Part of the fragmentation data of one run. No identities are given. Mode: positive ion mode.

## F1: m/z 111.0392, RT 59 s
[
> 86.975=42
> 88.023=75
> 91.024=44
> 96.011=90
> 97.030=46
> 99.012=100
> 100.028=34
> 105.014=40
> 107.858=6
> 111.040=39
]

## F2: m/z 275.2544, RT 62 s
[
> 105.068=42
> 115.037=42
> 144.998=45
> 157.052=46
> 203.095=56
> 205.012=47
> 209.074=58
> 230.050=47
> 235.029=100
> 237.062=42
]

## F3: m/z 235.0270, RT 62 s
[
> 131.971=45
> 147.948=53
> 151.025=58
> 189.036=48
> 205.012=45
> 207.033=100
> 209.068=74
> 213.045=61
> 217.130=46
> 219.076=44
]

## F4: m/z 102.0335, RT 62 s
[
> 79.021=66
> 88.023=58
> 88.873=17
> 97.026=100
]

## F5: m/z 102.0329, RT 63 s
[
> 88.024=100
> 97.024=32
]

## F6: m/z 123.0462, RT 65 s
[
> 79.017=100
> 81.002=52
> 88.024=83
> 90.988=10
> 97.026=58
> 99.938=17
> 100.070=22
> 102.028=43
> 111.042=65
]

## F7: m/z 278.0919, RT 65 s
[
> 90.065=32
> 157.049=41
> 204.088=36
> 209.072=35
> 219.053=100
> 220.060=32
> 235.806=33
> 238.067=31
> 241.160=37
> 276.204=35
]

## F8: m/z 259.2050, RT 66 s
[
> 83.083=40
> 135.000=32
> 143.073=37
> 157.082=84
> 175.110=48
> 176.114=53
> 189.129=40
> 190.131=44
> 192.058=40
> 259.206=100
]

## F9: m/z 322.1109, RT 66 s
[
> 177.063=64
> 187.000=66
> 208.031=100
> 209.065=78
> 216.971=69
> 234.060=81
> 237.067=69
> 253.892=78
> 265.243=81
> 304.845=72
]

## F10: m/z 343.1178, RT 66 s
[
> 171.036=46
> 173.050=60
> 191.058=100
> 199.167=47
> 209.065=45
> 227.036=84
> 275.114=46
> 307.151=40
> 312.877=42
> 343.116=46
]

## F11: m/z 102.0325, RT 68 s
[
> 79.021=61
> 88.023=100
> 97.011=45
> 97.024=51
> 100.034=45
]

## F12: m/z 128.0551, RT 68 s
[
> 80.991=59
> 99.008=100
> 105.037=85
> 114.042=85
> 115.011=75
> 116.039=69
> 117.048=100
]

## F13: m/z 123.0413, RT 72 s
[
> 79.020=84
> 80.984=23
> 87.992=58
> 88.026=79
> 91.026=100
> 97.028=78
> 100.031=62
> 100.945=24
> 102.036=60
> 111.036=55
]

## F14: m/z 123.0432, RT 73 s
[
> 79.014=18
> 87.961=14
> 88.025=36
> 91.028=32
> 97.030=26
> 100.030=23
> 102.034=100
> 111.038=9
> 123.045=23
]

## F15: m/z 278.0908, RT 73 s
[
> 157.048=72
> 157.083=31
> 182.002=41
> 191.084=32
> 209.071=29
> 219.052=26
> 237.065=100
> 239.017=25
> 254.054=30
> 258.261=34
]

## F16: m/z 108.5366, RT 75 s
[
> 87.004=100
> 90.946=33
> 96.009=79
> 99.012=81
> 101.863=40
]

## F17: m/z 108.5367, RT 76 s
[
> 86.004=100
> 87.001=80
> 90.944=56
> 97.028=83
> 105.018=75
]

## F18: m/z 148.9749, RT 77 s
[
> 87.044=73
> 88.952=63
> 93.071=59
> 98.000=79
> 99.948=100
> 105.038=69
> 131.070=47
> 132.007=70
> 137.031=46
]

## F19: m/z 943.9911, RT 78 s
[
> 157.078=29
> 445.538=17
> 482.833=23
> 520.837=25
> 538.967=14
> 660.895=16
> 700.944=22
> 824.983=18
> 939.345=37
> 944.004=100
]

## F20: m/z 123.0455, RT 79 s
[
> 79.017=96
> 87.929=45
> 88.022=100
> 92.067=45
> 95.090=30
> 97.028=49
> 102.034=54
> 109.038=51
> 111.036=37
> 123.044=47
]

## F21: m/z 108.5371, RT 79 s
[
> 86.008=87
> 87.007=100
> 87.068=34
> 97.052=84
]

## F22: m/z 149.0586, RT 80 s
[
> 120.103=29
> 132.003=33
> 149.061=100
]

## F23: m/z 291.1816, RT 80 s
[
> 107.070=86
> 157.084=77
> 158.091=54
> 161.059=44
> 179.071=100
> 251.194=48
> 254.920=48
> 270.236=50
]

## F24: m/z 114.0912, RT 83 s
[
> 97.064=38
> 114.092=100
]

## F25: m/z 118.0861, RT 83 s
[
> 99.950=27
> 118.088=100
]

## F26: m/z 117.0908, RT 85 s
[
> 105.044=19
> 117.089=100
]

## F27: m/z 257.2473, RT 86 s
[
> 109.101=96
> 169.988=70
> 192.885=75
> 194.801=11
> 210.138=100
> 215.040=53
> 222.233=74
> 228.152=96
> 239.152=75
> 241.194=19
]

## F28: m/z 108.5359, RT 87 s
[
> 87.694=15
> 89.502=51
> 97.513=58
> 98.511=100
> 103.246=43
]

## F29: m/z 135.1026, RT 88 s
[
> 124.533=60
> 129.667=19
> 135.100=100
]

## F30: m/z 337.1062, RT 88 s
[
> 189.034=35
> 191.065=58
> 247.031=36
> 263.227=45
> 273.123=59
> 297.171=37
> 314.146=42
> 319.278=40
> 335.096=40
> 337.105=100
]

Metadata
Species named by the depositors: Homo sapiens
MS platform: maXis
This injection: material: personal beauty product; method: UPLC-Q-TOF maXis positive mode
Project: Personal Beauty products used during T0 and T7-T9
